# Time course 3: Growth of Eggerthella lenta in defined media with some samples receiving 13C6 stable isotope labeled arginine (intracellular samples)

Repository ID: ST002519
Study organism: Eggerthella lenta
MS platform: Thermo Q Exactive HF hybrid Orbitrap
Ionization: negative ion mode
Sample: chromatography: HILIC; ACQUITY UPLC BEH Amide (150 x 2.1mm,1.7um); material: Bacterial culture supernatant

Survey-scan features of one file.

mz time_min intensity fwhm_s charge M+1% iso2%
134.014 2.80 7.7e4 19 - - -
160.936 2.80 4.4e4 37 - - -
159.009 2.80 2.5e4 10 - - -
146.972 2.80 1.9e4 24 - - -
249.021 2.80 1.9e4 12 - - -
238.913 2.80 1.7e4 28 - - -
91.000 2.80 1.6e4 12 - - -
150.026 2.80 1.6e4 14 - - -
131.014 2.80 1.6e4 9 - - -
103.025 2.80 1.5e4 15 - - -
161.007 2.80 1.4e4 13 - - -
88.009 2.81 5.9e4 29 - - -
151.023 2.81 3.8e4 43 - - -
206.013 2.81 3.6e4 7 - - -
218.013 2.81 2.8e4 10 - - -
168.013 2.81 1.3e4 15 - - -
207.837 2.82 3.8e4 106 - - -
203.021 2.82 3.4e4 17 - - -
138.988 2.82 3.1e4 33 - - -
196.008 2.82 2.9e4 20 - - -
158.012 2.82 2.4e4 11 - - -
299.829 2.82 1.7e4 25 - - -
174.059 2.83 4.1e4 16 1 16 -
179.015 2.83 2.8e4 20 - - -
100.934 2.86 1.6e5 10 - - -
202.998 2.86 3.3e4 31 - - -
107.013 2.86 3.0e4 25 - - -
212.020 2.86 2.3e4 40 - - -
151.020 2.86 1.4e4 21 - - -
61.010 2.87 6.1e4 26 - - -
165.023 2.87 3.1e4 16 - - -
178.018 2.87 2.4e4 16 - - -
212.130 2.87 1.9e4 19 - - -
106.017 2.87 1.6e4 23 - - -
140.986 2.90 4.8e4 5 - - -
132.016 2.94 6.5e4 5 - - -
91.000 2.94 2.0e4 6 - - -
376.813 2.94 1.5e4 50 - - -
263.853 2.95 2.6e4 34 - - -
129.039 2.96 3.0e4 26 - - -
140.986 2.98 5.0e4 7 - - -
112.990 2.98 1.6e4 4 - - -
301.826 2.98 1.5e4 37 - - -
152.001 3.00 1.8e4 25 - - -
100.934 3.01 1.7e5 15 - - -
118.927 3.01 1.4e4 47 - - -
132.016 3.02 4.8e4 8 - - -
205.840 3.02 4.3e4 72 - - -
249.922 3.02 2.1e4 9 - - -
146.905 3.02 1.8e4 48 - - -
190.975 3.02 1.8e4 38 - - -
214.935 3.02 1.5e4 22 - - -
68.996 3.04 2.0e5 22 - - -
273.073 3.04 7.9e4 6 - - -
115.040 3.04 7.1e4 14 - - -
290.063 3.04 5.9e4 7 - - -
90.988 3.04 5.2e4 38 - - -
227.067 3.04 4.1e4 6 - - -
91.000 3.04 2.5e4 5 - - -
183.898 3.04 2.4e4 102 - - -
190.881 3.04 2.3e4 29 - - -
91.000 3.04 2.0e4 20 - - -
146.907 3.04 1.6e4 23 - - -
112.981 3.04 1.6e4 13 - - -
212.063 3.04 1.6e4 77 - - -
112.964 3.05 3.2e4 24 - - -
234.062 3.05 2.8e4 8 - - -
258.042 3.05 2.2e4 8 - - -
275.032 3.05 1.7e4 9 - - -
355.850 3.05 1.4e4 45 - - -
335.985 3.06 2.7e4 9 - - -
253.050 3.06 2.1e4 7 - - -
342.946 3.10 1.4e4 9 - - -
231.998 3.11 1.5e4 17 - - -
134.014 3.12 5.2e4 4 - - -
91.008 3.12 2.0e4 4 - - -
231.865 3.17 1.3e4 17 - - -
200.075 3.19 2.4e4 11 - - -
120.996 3.20 2.0e4 12 - - -
146.972 3.20 1.7e4 18 - - -
212.005 3.21 2.0e4 19 - - -
218.895 3.22 1.4e4 14 - - -
91.007 3.27 2.3e4 14 - - -
61.997 3.29 4.6e4 22 - - -
165.023 3.29 3.7e4 31 - - -
146.972 3.29 2.0e4 11 - - -
136.894 3.29 1.3e4 15 - - -
91.019 3.30 5.0e4 25 - - -
214.938 3.30 2.0e4 40 - - -
218.103 3.31 5.0e4 6 - - -
214.820 3.31 1.6e4 20 - - -
247.892 3.32 1.8e4 46 - - -
112.990 3.34 3.4e4 9 - - -
190.879 3.34 2.0e4 24 - - -
171.043 3.35 2.2e4 6 - - -
212.017 3.35 2.2e4 36 - - -
181.072 3.36 1.6e5 5 - - -
231.867 3.36 1.5e4 5 - - -
168.067 3.39 8.9e4 28 - - -
98.949 3.39 5.0e4 159 - - -
113.009 3.40 1.9e4 5 - - -
368.858 3.40 1.6e4 45 - - -
221.046 3.40 1.4e4 7 - - -
136.894 3.41 1.3e4 30 - - -
140.986 3.45 5.5e4 9 - - -
309.102 3.46 1.8e5 11 1 11 5
244.897 3.46 1.4e4 91 - - -
112.965 3.48 2.1e4 5 - - -
218.876 3.49 2.8e4 54 - - -
231.999 3.49 1.3e4 14 - - -
131.071 3.51 8.6e4 60 - - -
325.862 3.51 2.8e4 62 - - -
133.051 3.51 2.6e4 10 - - -
187.909 3.51 1.8e4 21 - - -
356.829 3.51 1.6e4 57 - - -
68.996 3.53 2.0e5 27 - - -
100.934 3.53 1.9e5 6 - - -
135.011 3.54 9.0e4 5 - - -
140.986 3.54 5.5e4 6 - - -
246.928 3.55 1.4e4 42 - - -
214.935 3.58 1.3e4 6 - - -
212.020 3.60 2.3e4 24 - - -
91.007 3.60 2.1e4 12 - - -
245.895 3.62 1.2e5 140 - - -
119.947 3.62 3.8e4 78 - - -
190.881 3.62 2.0e4 12 - - -
187.813 3.62 1.9e4 30 - - -
214.823 3.62 1.7e4 14 - - -
192.933 3.62 1.5e4 44 - - -
403.832 3.62 1.4e4 66 - - -
275.906 3.64 2.8e4 54 - - -
316.909 3.64 2.7e4 45 - - -
149.046 3.64 1.7e4 8 - - -
194.906 3.64 1.3e4 58 - - -
165.023 3.65 3.9e4 14 - - -
113.008 3.65 3.0e4 20 - - -
134.895 3.65 2.5e4 41 - - -
146.972 3.65 1.5e4 18 - - -
186.864 3.65 1.4e4 76 - - -
91.020 3.66 4.8e4 8 - - -
112.988 3.66 3.2e4 5 - - -
91.006 3.66 3.1e4 12 - - -
112.981 3.66 1.3e4 13 - - -
140.986 3.68 6.2e4 11 - - -
249.063 3.69 1.4e4 11 - - -
181.051 3.73 1.3e5 23 1 11 -
261.814 3.73 1.5e4 66 - - -
216.944 3.75 4.4e4 7 - - -
222.830 3.75 3.1e4 55 - - -
206.915 3.75 2.8e4 7 - - -
201.997 3.75 2.5e4 8 - - -
124.955 3.75 2.2e4 16 - - -
241.885 3.75 1.5e4 8 - - -
251.016 3.75 1.4e4 37 - - -
257.948 3.75 1.4e4 8 - - -
225.037 3.76 5.8e4 7 - - -
96.960 3.76 4.9e4 149 - - -
73.030 3.76 4.5e4 10 - - -
91.008 3.76 2.1e4 6 - - -
231.995 3.76 1.6e4 15 - - -
276.034 3.76 1.6e4 9 - - -
192.911 3.76 1.3e4 59 - - -
284.838 3.78 2.5e4 66 - - -
273.018 3.78 2.1e4 8 - - -
198.018 3.78 1.9e4 6 - - -
287.086 3.79 1.6e4 8 - - -
197.808 3.80 1.1e5 54 - - -
236.089 3.80 7.9e4 8 1 12 -
282.841 3.80 3.4e4 71 - - -
297.869 3.80 2.7e4 39 - - -
319.024 3.80 2.4e4 8 - - -
161.026 3.80 1.7e4 14 - - -
144.030 3.80 1.5e4 8 - - -
195.811 3.82 8.8e4 79 - - -
140.986 3.82 5.4e4 3 - - -
91.019 3.82 5.2e4 14 - - -
114.020 3.82 2.8e4 10 - - -
209.070 3.82 1.5e4 8 - - -
146.971 3.82 1.5e4 7 - - -
241.081 3.83 1.9e4 8 - - -
186.114 3.84 1.8e4 14 - - -
177.903 3.86 1.4e4 64 - - -
100.934 3.87 2.1e5 47 - - -
176.039 3.87 1.3e5 13 1 8 6
205.940 3.87 1.4e4 36 - - -
259.816 3.88 1.0e5 55 - - -
317.830 3.88 4.2e4 57 - - -
256.822 3.88 2.2e4 39 - - -
253.827 3.88 2.1e4 37 - - -
115.021 3.93 3.7e4 28 - - -
263.890 3.93 2.7e4 44 - - -
285.964 3.93 1.5e4 11 - - -
171.947 3.94 7.5e4 24 - - -
269.990 3.94 5.5e4 12 - - -
199.805 3.94 5.3e4 52 - - -
261.893 3.94 3.7e4 57 - - -
145.924 3.94 3.3e4 45 - - -
299.866 3.94 2.9e4 39 - - -
229.953 3.94 1.6e4 23 - - -
112.040 3.94 1.4e4 65 - - -
